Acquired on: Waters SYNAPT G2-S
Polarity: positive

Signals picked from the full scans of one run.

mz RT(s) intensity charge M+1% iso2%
179.064 798 1.0e3 - - -
120.965 798 6.9e2 - - -
227.175 798 6.6e2 - - -
214.108 799 1.6e3 - - -
847.698 799 1.5e3 - - -
261.131 799 1.3e3 - - -
254.115 799 7.8e2 - - -
592.362 799 7.6e2 - - -
232.120 799 6.7e2 - - -
213.088 799 6.5e2 - - -
670.949 800 8.1e2 - - -
192.088 800 7.7e2 - - -
935.711 800 7.6e2 - - -
917.701 800 7.3e2 - - -
395.220 800 6.1e2 - - -
219.135 801 3.1e3 - - -
272.161 801 1.1e3 - - -
803.698 802 8.3e2 - - -
153.077 802 8.2e2 - - -
152.094 802 7.9e2 - - -
475.324 802 7.5e2 - - -
203.105 804 1.7e3 - - -
139.123 804 1.1e3 - - -
234.171 804 1.0e3 - - -
191.113 804 9.1e2 - - -
219.174 804 8.3e2 - - -
139.088 804 7.6e2 - - -
164.118 805 2.9e3 - - -
911.744 805 1.2e3 - - -
429.088 805 1.1e3 - - -
177.077 805 8.1e2 - - -
221.151 806 1.8e3 - - -
258.146 806 1.4e3 - - -
178.133 806 1.3e3 - - -
207.160 806 8.5e2 - - -
205.108 806 7.6e2 - - -
547.470 806 6.4e2 - - -
229.120 807 2.7e3 - - -
270.145 807 1.1e3 - - -
177.097 807 8.8e2 - - -
222.135 807 8.0e2 - - -
246.146 807 7.5e2 - - -
119.957 807 6.1e2 - - -
205.145 808 1.3e3 - - -
359.240 808 9.6e2 - - -
180.150 808 8.8e2 - - -
207.125 808 7.5e2 - - -
245.151 809 1.9e3 - - -
154.134 809 1.9e3 - - -
284.161 809 8.3e2 - - -
659.401 809 7.1e2 - - -
335.124 809 6.9e2 - - -
917.694 809 6.7e2 - - -
338.341 809 6.7e2 - - -
231.135 810 3.2e3 - - -
218.139 810 2.6e3 - - -
167.093 810 2.0e3 - - -
193.109 810 1.4e3 - - -
245.114 810 1.3e3 - - -
176.105 810 9.6e2 - - -
274.176 810 9.1e2 - - -
228.232 810 7.2e2 - - -
913.722 810 6.8e2 - - -
181.108 811 2.0e3 - - -
155.154 811 1.3e3 - - -
159.066 811 1.3e3 - - -
390.098 811 7.5e2 - - -
233.114 811 7.1e2 - - -
370.355 811 6.8e2 - - -
815.613 811 6.4e2 - - -
174.089 812 2.4e3 - - -
174.078 812 1.9e3 - - -
164.102 812 1.4e3 - - -
174.102 812 8.0e2 - - -
375.214 812 7.5e2 - - -
810.751 812 7.4e2 - - -
817.712 812 7.3e2 - - -
262.176 812 7.2e2 - - -
210.172 812 7.0e2 - - -
128.961 812 6.8e2 - - -
232.119 812 6.4e2 - - -
823.756 813 1.2e3 - - -
902.812 813 1.2e3 - - -
136.075 813 7.5e2 - - -
139.087 813 7.4e2 - - -
391.093 813 7.4e2 - - -
286.177 813 7.1e2 - - -
187.097 815 1.8e3 - - -
227.104 815 1.4e3 - - -
199.180 815 9.1e2 - - -
618.433 815 8.0e2 - - -
399.250 815 7.9e2 - - -
233.151 816 2.7e3 - - -
241.119 816 1.4e3 - - -
160.087 816 1.4e3 - - -
205.121 816 1.4e3 - - -
789.610 816 8.6e2 - - -
213.089 816 6.6e2 - - -
135.067 817 2.5e3 - - -
216.124 817 2.4e3 - - -
215.104 817 2.2e3 - - -
247.166 817 1.7e3 - - -
133.063 817 1.4e3 - - -
885.679 817 1.0e3 - - -
321.131 817 9.1e2 - - -
108.056 817 9.0e2 - - -
191.109 817 8.3e2 - - -
282.145 817 7.7e2 - - -
212.092 817 7.5e2 - - -
695.441 817 6.9e2 - - -
860.767 817 6.6e2 - - -
606.552 817 6.5e2 - - -
207.137 817 6.0e2 - - -
120.055 818 1.5e3 - - -
257.150 818 1.2e3 - - -
660.308 818 9.8e2 - - -
177.127 818 8.8e2 - - -
234.135 818 7.1e2 - - -
194.093 818 6.4e2 - - -
107.060 819 1.1e3 - - -
191.113 819 9.7e2 - - -
135.078 819 9.5e2 - - -
703.509 819 8.5e2 - - -
593.440 819 7.6e2 - - -
913.754 820 8.8e2 - - -
939.736 820 8.4e2 - - -
209.103 820 7.9e2 - - -
296.294 820 7.3e2 - - -
338.342 820 6.6e2 - - -
192.088 820 6.3e2 - - -
164.095 821 2.2e3 - - -
166.117 821 1.1e3 - - -
453.785 821 9.6e2 - - -
606.887 821 8.3e2 - - -
311.256 821 7.8e2 - - -
149.107 821 7.5e2 - - -
390.098 821 7.2e2 - - -
813.646 821 7.1e2 - - -
181.145 822 2.4e3 - - -
147.067 822 2.0e3 - - -
713.973 822 1.1e3 - - -
141.114 822 9.8e2 - - -
692.961 822 8.4e2 - - -
239.103 822 7.8e2 - - -
153.077 822 7.3e2 - - -
849.774 822 7.3e2 - - -
232.155 823 1.3e3 - - -
260.161 823 1.2e3 - - -
152.094 823 7.7e2 - - -
775.586 823 7.7e2 - - -
162.078 824 1.5e3 - - -
195.160 824 1.1e3 - - -
913.719 824 8.3e2 - - -
183.160 824 8.1e2 - - -
475.325 824 5.8e2 - - -
255.134 825 1.0e3 - - -
810.752 825 7.9e2 - - -
183.124 825 7.9e2 - - -
253.118 825 7.1e2 - - -
226.108 825 6.6e2 - - -
911.708 826 1.0e3 - - -
937.731 826 1.0e3 - - -
659.404 826 8.6e2 - - -
133.076 826 7.4e2 - - -
244.154 826 6.2e2 - - -
469.329 827 2.9e3 - - -
485.303 827 2.3e3 - - -
801.629 827 1.0e3 - - -
815.615 827 7.6e2 - - -
837.772 827 7.3e2 - - -
868.691 827 6.1e2 - - -
702.426 828 1.7e3 - - -
111.078 828 1.6e3 - - -
650.914 828 1.3e3 - - -
1168.259 828 1.1e3 - - -
409.183 828 9.4e2 - - -
230.247 828 9.3e2 - - -
799.675 828 9.0e2 - - -
927.762 828 8.8e2 - - -
789.633 828 8.2e2 - - -
592.363 828 8.0e2 - - -
172.094 828 7.1e2 - - -
232.119 828 7.0e2 - - -
441.108 828 6.7e2 - - -
241.204 830 2.5e3 - - -
401.152 830 2.4e3 - - -
122.925 830 7.8e2 - - -
136.075 830 7.6e2 - - -
909.724 831 1.6e3 1 64 -
317.049 831 1.2e3 - - -
376.176 831 9.9e2 - - -
255.219 831 9.6e2 - - -
614.878 831 8.1e2 - - -
688.407 831 8.0e2 - - -
939.767 831 7.5e2 - - -
277.105 831 7.2e2 - - -
803.615 831 6.6e2 - - -
802.696 832 3.0e3 1 33 -
841.669 832 2.0e3 1 50 -
815.651 832 1.7e3 - - -
